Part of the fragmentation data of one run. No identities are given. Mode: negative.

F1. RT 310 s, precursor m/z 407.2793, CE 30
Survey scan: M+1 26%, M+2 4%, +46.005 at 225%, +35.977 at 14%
79.9572   5
407.2783   999

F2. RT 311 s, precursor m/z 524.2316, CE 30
78.9589   122
152.9954   999
437.2661   464
524.2305   253

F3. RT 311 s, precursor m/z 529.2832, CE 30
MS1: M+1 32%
96.9598   6
529.2817   999

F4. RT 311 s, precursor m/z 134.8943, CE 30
134.8661   18
134.8943   999
134.9153   5
134.9214   8

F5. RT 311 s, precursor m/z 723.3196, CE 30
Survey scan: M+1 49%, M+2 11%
96.9600   31
256.2366   6
587.2670   60
723.3192   999

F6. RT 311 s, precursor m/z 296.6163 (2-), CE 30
79.6934   6
79.9567   8
96.9599   39
112.6020   7
122.5370   6
134.8943   24
183.6968   7
296.6161   999
358.4223   6
496.2725   30
497.2848   9

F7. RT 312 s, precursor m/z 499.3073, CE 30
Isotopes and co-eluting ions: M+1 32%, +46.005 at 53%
79.9571   15
80.9649   11
387.2165   26
394.2682   6
419.2430   17
437.3104   6
463.3042   52
469.3039   16
499.3058   999

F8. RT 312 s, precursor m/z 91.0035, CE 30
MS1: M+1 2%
44.9981   999

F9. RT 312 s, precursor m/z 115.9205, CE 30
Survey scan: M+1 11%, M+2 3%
99.9256   51
115.9204   999

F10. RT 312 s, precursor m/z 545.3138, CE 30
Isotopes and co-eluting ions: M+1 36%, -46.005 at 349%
80.9652   13
114.9335   8
116.9283   15
152.9960   20
203.1134   5
305.1232   6
328.7429   7
499.1723   22
499.3042   36
514.9957   7
527.2076   31
545.3148   999

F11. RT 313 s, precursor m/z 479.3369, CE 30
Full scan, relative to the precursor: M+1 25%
73.0294   134
96.9599   68
283.2633   26
389.3023   12
405.3002   32
433.2930   20
449.3293   19
461.3271   6
479.3310   999

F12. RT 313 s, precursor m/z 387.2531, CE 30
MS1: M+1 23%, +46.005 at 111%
369.2408   24
387.2524   999

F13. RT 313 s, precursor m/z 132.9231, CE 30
100.9334   220
115.9204   999
132.9231   418

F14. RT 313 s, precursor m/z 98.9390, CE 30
55.0188   20
98.9390   999

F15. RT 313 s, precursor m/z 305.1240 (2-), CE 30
79.4346   8
80.9650   9
96.9598   26
114.0883   8
136.8444   7
174.0858   7
201.0719   8
206.6395   9
222.8929   7
261.1835   9
305.1241   999
513.2862   23

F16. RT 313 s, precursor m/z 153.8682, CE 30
46.2497   10
62.6009   10
99.0166   9
109.0290   9
153.8683   999

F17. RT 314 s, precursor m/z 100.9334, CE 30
99.9256   10
100.9333   999
101.0242   8

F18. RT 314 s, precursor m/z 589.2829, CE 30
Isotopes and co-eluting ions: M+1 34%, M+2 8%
96.9600   13
200.8580   10
350.2373   10
453.2298   22
589.2823   999

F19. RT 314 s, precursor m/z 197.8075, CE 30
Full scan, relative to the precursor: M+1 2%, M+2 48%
160.8417   234
162.8386   616
197.8074   999

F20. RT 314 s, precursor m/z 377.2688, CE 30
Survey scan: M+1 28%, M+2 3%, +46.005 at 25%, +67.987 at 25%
80.9650   6
96.9599   9
377.2684   999

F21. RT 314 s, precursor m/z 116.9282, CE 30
99.9256   16
116.9282   999

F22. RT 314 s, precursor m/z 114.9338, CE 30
97.9312   13
99.9256   22
114.9338   999

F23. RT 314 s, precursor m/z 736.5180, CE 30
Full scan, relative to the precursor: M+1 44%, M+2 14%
81.8371   44
736.5170   999

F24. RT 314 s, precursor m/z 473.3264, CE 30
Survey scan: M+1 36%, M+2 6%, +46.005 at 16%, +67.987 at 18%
325.1853   6
405.2660   13
429.3428   20
473.3271   999

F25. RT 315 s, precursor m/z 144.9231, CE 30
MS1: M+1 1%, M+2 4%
100.9334   999

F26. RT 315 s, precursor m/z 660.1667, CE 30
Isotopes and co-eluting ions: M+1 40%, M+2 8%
511.1580   100
526.1815   156
570.1705   999
571.1738   67

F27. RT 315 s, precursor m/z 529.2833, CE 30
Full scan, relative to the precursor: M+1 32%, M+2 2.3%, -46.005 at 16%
96.9597   6
116.9281   5
529.2817   999

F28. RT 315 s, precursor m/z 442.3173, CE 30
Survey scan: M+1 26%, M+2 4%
100.9334   42
160.8420   300
253.2169   999
363.2221   51

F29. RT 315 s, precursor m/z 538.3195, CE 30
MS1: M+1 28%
78.9589   32
96.9601   15
100.9334   12
116.9289   16
125.8732   22
140.0119   11
141.9603   38
150.9797   9
152.9955   230
164.9045   13
171.0067   16
178.8845   20
196.8944   16
205.9318   17
235.9174   21
236.9263   10
241.2166   55
253.2182   22
277.9530   15
309.2800   9
310.2833   14
437.2665   11
451.2818   42
461.1374   24
478.1440   29
502.1621   25
520.1768   11
538.3191   999

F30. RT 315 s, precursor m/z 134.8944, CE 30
134.8661   20
134.8943   999
134.9217   8

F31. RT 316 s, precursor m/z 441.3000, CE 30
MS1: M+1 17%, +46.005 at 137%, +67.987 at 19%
143.9017   6
160.8423   15
213.1858   9
241.2176   6
242.2214   15
243.2237   7
244.2257   10
253.2162   7
379.2609   5
397.2698   56
441.3013   999

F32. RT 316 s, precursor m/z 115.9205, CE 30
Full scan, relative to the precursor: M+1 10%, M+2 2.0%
99.9256   44
115.9204   999

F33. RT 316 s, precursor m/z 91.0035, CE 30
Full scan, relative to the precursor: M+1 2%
44.9981   999

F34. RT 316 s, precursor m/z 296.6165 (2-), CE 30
79.3811   8
79.9572   11
80.6678   7
80.9645   8
96.9599   46
134.8938   19
166.7598   9
185.6553   9
197.0604   7
296.6161   999
496.2719   23
497.2811   18

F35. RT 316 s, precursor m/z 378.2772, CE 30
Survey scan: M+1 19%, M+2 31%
82.1069   161
137.9709   159
171.2088   139
229.1292   173
233.1372   151
305.9395   155
371.3259   153
378.2721   999

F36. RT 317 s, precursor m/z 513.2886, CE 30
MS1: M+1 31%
57.0330   41
80.9650   19
96.9598   18
100.9335   6
116.9284   5
469.3038   7
513.2873   999

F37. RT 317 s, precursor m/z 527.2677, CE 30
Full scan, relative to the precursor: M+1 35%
78.9857   50
80.9650   11
94.1089   6
96.9597   25
100.9334   25
116.9283   15
152.9957   35
153.9977   8
154.9998   9
241.2157   22
242.2192   14
276.9146   6
403.3738   6
407.4374   7
437.1710   8
439.2717   12
481.1677   8
483.2774   126
491.3355   13
527.2659   999

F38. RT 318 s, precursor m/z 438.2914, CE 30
241.2167   999
392.2874   143

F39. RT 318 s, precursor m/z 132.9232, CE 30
100.9334   214
115.9205   999
132.9231   395

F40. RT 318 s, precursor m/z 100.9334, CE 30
99.9257   10
100.9334   999
101.0244   7

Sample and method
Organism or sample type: Mus musculus
MS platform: Thermo Orbitrap Exploris 120
Treatment: sodium fluoride (gavage)
Time: 8 weeks
Extract: 80% methanol-water
Dose: 12 mg/kg
Strain: C57BL/6J
Material: ileal contents
Title: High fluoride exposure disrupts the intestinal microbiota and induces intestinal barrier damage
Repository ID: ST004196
